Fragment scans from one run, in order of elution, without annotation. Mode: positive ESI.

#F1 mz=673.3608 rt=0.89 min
peak_mz = np.array([673.362, 385.222, 403.225, 229.117, 357.228, 358.231, 386.219, 445.254])
i = np.array([100, 13, 9, 5, 5, 4, 3, 3])

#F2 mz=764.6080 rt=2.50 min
peak_mz = np.array([292.105, 513.182, 706.233, 222.066, 246.095, 558.249, 221.125, 265.128, 250.063, 707.231])
i = np.array([100, 99, 97, 81, 68, 61, 36, 36, 34, 33])

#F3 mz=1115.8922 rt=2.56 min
peak_mz = np.array([535.171, 518.144, 530.217, 507.177, 948.343, 558.215, 1027.341, 250.063, 519.147, 222.068])
i = np.array([100, 92, 61, 54, 43, 41, 40, 34, 34, 34])

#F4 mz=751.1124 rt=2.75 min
peak_mz = np.array([379.232, 280.164, 183.106, 296.194, 380.237, 169.124, 492.318, 325.098, 269.124, 575.359])
i = np.array([100, 100, 36, 34, 24, 24, 21, 18, 15, 13])

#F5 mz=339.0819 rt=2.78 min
peak_mz = np.array([160.033, 339.082, 190.026, 186.052, 180.040, 161.035, 220.041, 191.029, 162.030, 221.999])
i = np.array([100, 60, 39, 38, 16, 7, 5, 5, 4, 4])

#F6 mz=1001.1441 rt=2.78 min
peak_mz = np.array([379.234, 575.355, 296.197, 380.236, 183.106, 492.318, 576.357, 297.197, 280.168, 524.191])
i = np.array([100, 41, 34, 32, 24, 20, 19, 8, 7, 6])

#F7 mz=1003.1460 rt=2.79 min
peak_mz = np.array([379.234, 296.195, 575.353, 1003.153, 183.106, 380.233, 492.317, 576.355, 765.274, 1001.479])
i = np.array([100, 48, 46, 37, 27, 24, 19, 12, 10, 8])

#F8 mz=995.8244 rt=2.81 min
peak_mz = np.array([379.233, 575.355, 296.196, 492.318, 380.237, 183.106, 576.355, 280.165, 524.191, 493.316])
i = np.array([100, 47, 39, 27, 26, 23, 21, 8, 8, 8])

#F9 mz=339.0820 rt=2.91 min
peak_mz = np.array([160.034, 339.082, 190.025, 186.050, 180.040, 220.043, 161.035, 191.027, 222.000])
i = np.array([100, 55, 29, 26, 13, 7, 7, 4, 3])

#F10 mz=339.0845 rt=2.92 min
peak_mz = np.array([160.034, 339.082, 190.025, 186.052, 180.041, 161.037, 162.030])
i = np.array([100, 42, 22, 19, 17, 4, 3])

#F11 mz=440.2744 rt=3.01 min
peak_mz = np.array([437.194, 438.196, 299.256, 300.260, 268.268])
i = np.array([100, 43, 16, 4, 4])

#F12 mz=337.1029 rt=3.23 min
peak_mz = np.array([174.049, 200.067, 337.104, 175.052, 206.004, 201.071, 146.054, 164.042, 176.046])
i = np.array([100, 36, 30, 9, 6, 6, 5, 5, 4])

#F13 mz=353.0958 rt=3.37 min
peak_mz = np.array([174.051, 353.099, 200.069, 190.027, 180.040, 175.054, 176.049, 221.996, 201.069, 146.052])
i = np.array([100, 49, 31, 20, 8, 8, 5, 4, 4, 3])

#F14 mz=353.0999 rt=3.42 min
peak_mz = np.array([174.051, 200.069, 353.100, 190.026, 180.040, 175.055, 146.052, 176.049])
i = np.array([100, 28, 26, 20, 10, 10, 4, 4])

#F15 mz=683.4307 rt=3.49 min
peak_mz = np.array([683.433, 598.331])
i = np.array([100, 2])

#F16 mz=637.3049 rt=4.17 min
peak_mz = np.array([581.242, 337.022, 582.245, 637.304, 525.182, 393.090, 526.186, 469.117, 239.037, 394.089])
i = np.array([100, 41, 33, 28, 24, 19, 11, 11, 5, 5])

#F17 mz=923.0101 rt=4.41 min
peak_mz = np.array([923.012, 789.993, 677.975, 565.963, 790.997, 678.980])
i = np.array([100, 51, 18, 14, 8, 8])

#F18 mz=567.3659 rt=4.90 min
peak_mz = np.array([277.176, 327.160, 278.176, 226.947, 567.368, 328.161, 329.165, 158.957, 313.175])
i = np.array([100, 51, 17, 13, 12, 10, 6, 6, 4])

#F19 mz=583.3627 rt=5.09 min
peak_mz = np.array([583.365, 415.176, 277.171, 401.195, 417.192, 343.162, 455.252])
i = np.array([100, 1, 1, 1, 1, 1, 1])

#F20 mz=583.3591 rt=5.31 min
peak_mz = np.array([583.364, 401.197, 402.199, 403.191])
i = np.array([100, 56, 14, 5])

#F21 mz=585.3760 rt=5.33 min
peak_mz = np.array([585.378, 583.362, 401.196, 402.198])
i = np.array([100, 41, 25, 4])

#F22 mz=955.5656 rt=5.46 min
peak_mz = np.array([955.568])
i = np.array([100])

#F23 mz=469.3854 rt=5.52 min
peak_mz = np.array([469.385, 406.886, 338.350, 463.388])
i = np.array([100, 7, 5, 4])

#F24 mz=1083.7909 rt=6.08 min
peak_mz = np.array([553.394, 313.182, 554.396, 555.393, 314.185])
i = np.array([100, 32, 29, 8, 5])

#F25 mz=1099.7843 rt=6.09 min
peak_mz = np.array([553.393, 313.182, 554.395, 555.393, 569.382, 314.184])
i = np.array([100, 32, 23, 7, 4, 4])

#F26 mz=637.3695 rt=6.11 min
peak_mz = np.array([569.384, 570.387, 571.388, 226.948])
i = np.array([100, 36, 12, 7])

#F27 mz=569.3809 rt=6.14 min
peak_mz = np.array([569.384, 226.947, 158.954])
i = np.array([100, 17, 3])

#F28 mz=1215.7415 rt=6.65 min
peak_mz = np.array([1215.744, 226.948, 362.923])
i = np.array([100, 2, 1])

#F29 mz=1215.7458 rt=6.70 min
peak_mz = np.array([1215.744, 1213.718])
i = np.array([100, 2])

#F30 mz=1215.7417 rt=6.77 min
peak_mz = np.array([1215.741, 1213.725, 226.950, 362.923, 430.920, 702.867])
i = np.array([100, 98, 7, 5, 4, 4])

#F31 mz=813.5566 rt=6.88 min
peak_mz = np.array([813.561, 226.947])
i = np.array([100, 3])

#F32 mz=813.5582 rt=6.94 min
peak_mz = np.array([813.562, 226.950])
i = np.array([100, 2])

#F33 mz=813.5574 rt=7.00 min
peak_mz = np.array([813.558, 226.946])
i = np.array([100, 6])

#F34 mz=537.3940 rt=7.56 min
peak_mz = np.array([537.396, 369.206])
i = np.array([100, 1])

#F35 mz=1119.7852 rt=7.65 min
peak_mz = np.array([537.393, 538.397, 539.395, 226.948])
i = np.array([100, 33, 13, 5])

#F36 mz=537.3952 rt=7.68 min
peak_mz = np.array([537.395, 369.205])
i = np.array([100, 1])

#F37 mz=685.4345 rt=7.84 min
peak_mz = np.array([685.436])
i = np.array([100])

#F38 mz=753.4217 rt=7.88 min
peak_mz = np.array([685.434, 686.438, 687.440])
i = np.array([100, 54, 14])

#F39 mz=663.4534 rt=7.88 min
peak_mz = np.array([495.262, 439.202, 551.327, 607.387, 496.265, 383.140, 552.332, 608.392, 440.205, 327.077])
i = np.array([100, 82, 77, 73, 43, 38, 29, 25, 17, 12])

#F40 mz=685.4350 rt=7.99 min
peak_mz = np.array([685.437])
i = np.array([100])

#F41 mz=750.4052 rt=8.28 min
peak_mz = np.array([709.380, 710.384, 711.379, 712.382, 693.348, 694.353, 695.351])
i = np.array([100, 57, 45, 13, 10, 5, 4])

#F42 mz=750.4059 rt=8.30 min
peak_mz = np.array([709.381, 710.384, 711.380, 712.381, 693.351, 695.346, 694.350, 653.319])
i = np.array([100, 48, 48, 14, 10, 5, 4, 3])

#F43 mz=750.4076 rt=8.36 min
peak_mz = np.array([709.383, 711.381, 710.385, 712.381, 693.349, 694.354, 695.349])
i = np.array([100, 51, 46, 10, 9, 5, 4])

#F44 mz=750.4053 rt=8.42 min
peak_mz = np.array([709.383, 710.384, 711.380, 712.386, 693.350, 695.344, 694.352])
i = np.array([100, 45, 44, 9, 9, 5, 4])

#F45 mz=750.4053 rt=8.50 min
peak_mz = np.array([709.381, 710.384, 711.378, 712.384, 693.359, 653.312, 695.352, 694.357, 226.942])
i = np.array([100, 48, 41, 10, 5, 5, 5, 4, 3])

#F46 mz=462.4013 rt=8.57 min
peak_mz = np.array([324.325, 399.877, 400.379, 449.375, 325.331, 300.740, 238.214, 296.285])
i = np.array([100, 79, 53, 44, 43, 17, 11, 11])

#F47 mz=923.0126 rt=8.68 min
peak_mz = np.array([923.010, 789.992, 677.980, 545.953, 475.426])
i = np.array([100, 50, 22, 11, 10])

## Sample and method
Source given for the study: Actinobacterial Strains
Instrument: Bruker micrOTOF-QIII
Study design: Extracts of marine actinobacterial strains from a strain library were profiled by mass spectrometry for natural product discovery. Each run is a different strain isolated from marine sediments or turtle grass at various sites. There are no replicate groups or interventions.
Preparation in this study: Bacterial strain extracts analysed by LC-MS on a Bruker micrOTOF-QIII.
Sample: strain: CNT413; method: Bruker micrOTOF-QIII; material: Sediment
Study: Extracts and Metadata of 1000 Marine Actinobacterial Strains
Keywords: proteomics
